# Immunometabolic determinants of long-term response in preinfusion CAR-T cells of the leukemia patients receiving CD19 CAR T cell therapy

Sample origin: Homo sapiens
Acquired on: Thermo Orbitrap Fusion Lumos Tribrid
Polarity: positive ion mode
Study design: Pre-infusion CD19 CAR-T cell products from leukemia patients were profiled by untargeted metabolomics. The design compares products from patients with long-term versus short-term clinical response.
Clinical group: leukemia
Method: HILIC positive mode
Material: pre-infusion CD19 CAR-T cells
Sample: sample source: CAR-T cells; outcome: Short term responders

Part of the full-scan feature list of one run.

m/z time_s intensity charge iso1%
275.9346 577 2.9e5 - -
332.8850 577 1.8e5 - -
177.9578 577 1.2e5 - -
87.0917 578 6.0e5 - -
405.0095 578 2.5e5 - -
598.0679 578 1.1e5 - -
372.8397 578 1.0e5 - -
354.8669 579 1.6e5 - -
236.9983 579 1.5e5 - -
180.9786 580 1.5e5 - -
613.1589 580 1.5e5 - -
394.0870 580 1.2e5 - -
177.9808 582 1.7e5 - -
414.8845 582 3.2e5 - -
357.9341 583 3.3e5 - -
202.0001 583 2.7e5 - -
316.9075 583 1.5e5 - -
479.0646 583 1.1e5 - -
139.9879 584 7.0e5 - -
90.0913 584 4.3e5 - -
129.1022 584 4.0e5 - -
436.8663 584 1.1e5 - -
334.9181 584 1.1e5 - -
202.9942 584 2.5e5 - -
277.9677 584 2.1e5 - -
87.0916 585 5.9e5 - -
160.0455 585 2.9e5 - -
346.0197 585 1.2e5 - -
477.8802 585 1.1e5 - -
123.0553 585 9.5e5 - -
259.9571 585 8.4e5 - -
299.9866 585 6.1e5 - -
301.9827 585 2.9e5 - -
307.0128 585 1.5e5 - -
344.9683 585 1.0e5 - -
282.0137 586 3.7e5 - -
200.0046 586 2.8e5 - -
286.0442 586 1.6e5 - -
179.9908 586 1.6e5 - -
359.9584 586 1.5e5 - -
125.0277 586 1.2e5 - -
126.0218 586 3.4e5 - -
138.0274 586 2.9e5 1 13
240.0120 586 2.6e5 - -
382.9742 586 2.2e5 1 35
223.0025 586 2.1e5 1 27
83.0603 587 4.5e5 - -
202.0562 587 4.0e5 - -
267.0478 587 3.0e5 1 25
368.0329 587 1.0e5 - -
161.0294 587 9.8e4 - -
123.0403 587 2.9e5 - -
223.9989 587 2.9e5 - -
324.0153 587 1.1e5 - -
266.0361 588 8.9e5 1 26
307.0628 588 6.9e5 1 33
303.9920 588 2.9e5 1 30
322.0026 588 2.4e5 1 32
319.9695 588 1.6e5 - -
185.0590 588 1.1e5 - -
340.9629 588 1.0e5 - -
203.0066 589 9.3e5 1 14
284.0467 589 6.3e5 1 27
345.0184 589 3.2e5 - -
186.0431 589 3.0e5 - -
185.0464 589 2.3e5 1 19
300.9845 589 2.0e5 - -
261.9546 589 1.3e5 - -
347.0160 589 1.1e5 - -
183.0616 589 7.1e5 - -
420.9302 589 1.8e5 - -
184.0568 589 1.1e5 - -
337.9422 590 1.0e5 - -
167.0550 590 1.8e5 - -
282.9885 590 1.3e5 - -
123.0553 591 9.4e5 - -
205.0040 591 1.8e5 - -
157.9746 592 9.0e5 - -
143.0357 592 4.7e5 - -
175.9853 592 4.2e5 - -
281.9391 592 2.9e5 - -
275.0249 592 2.6e5 - -
260.9580 592 1.3e5 - -
221.0173 592 1.0e5 - -
127.0866 592 3.7e5 - -
159.9700 592 3.7e5 - -
243.9834 592 2.5e5 - -
247.0041 592 2.0e5 - -
341.9477 592 1.3e5 - -
220.9673 592 1.1e5 - -
115.0865 593 9.0e5 - -
379.9160 596 1.8e5 - -
201.9962 598 1.0e5 - -
96.0443 600 4.5e5 - -
87.0917 602 6.2e5 1 6
139.9879 603 6.5e5 - -
122.0964 604 8.9e5 - -
90.0913 604 5.0e5 - -
337.1720 605 2.6e5 - -
87.0916 606 5.8e5 - -
